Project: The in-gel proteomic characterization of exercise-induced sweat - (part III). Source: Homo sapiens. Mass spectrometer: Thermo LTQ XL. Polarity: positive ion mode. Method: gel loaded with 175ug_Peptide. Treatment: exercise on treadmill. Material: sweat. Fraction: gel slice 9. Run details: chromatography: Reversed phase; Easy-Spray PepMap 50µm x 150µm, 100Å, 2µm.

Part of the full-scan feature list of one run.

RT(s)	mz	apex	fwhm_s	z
1717	597.014	3.0e3	18	-
1717	917.141	2.7e3	37	-
1723	473.090	2.6e3	51	-
1723	503.108	2.5e3	49	-
1728	386.070	3.5e3	83	-
1731	702.368	2.9e3	91	-
1731	1521.888	2.5e3	26	-
1731	419.995	2.2e3	51	-
1734	738.079	4.2e3	77	-
1734	633.288	1.9e3	11	-
1736	458.041	3.7e3	109	-
1737	378.042	2.3e3	13	-
1737	921.318	1.9e3	13	-
1742	631.092	3.0e3	30	-
1744	392.087	7.3e3	250	-
1744	371.102	2.7e3	191	-
1751	1067.623	3.4e3	15	-
1751	350.877	2.0e3	15	-
1751	609.373	1.7e3	7	-
1752	858.104	2.6e3	24	-
1754	356.059	2.4e3	54	-
1757	561.020	2.1e3	8	-
1759	706.107	3.5e3	38	-
1759	471.075	2.2e3	11	-
1760	376.900	4.1e3	52	-
1762	1094.451	7.6e3	19	1
1764	430.088	1.8e3	19	-
1766	809.424	6.4e3	20	-
1769	370.883	3.0e3	82	-
1769	573.056	2.0e3	11	-
1771	425.031	2.2e3	16	-
1771	424.025	1.4e3	11	-
1773	464.262	3.5e3	47	-
1773	445.314	1.8e3	25	-
1773	477.010	1.6e3	15	-
1777	373.081	1.7e3	20	-
1777	431.086	2.1e3	34	-
1779	913.111	1.6e3	12	-
1785	618.054	3.4e3	181	-
1787	361.026	3.7e3	78	-
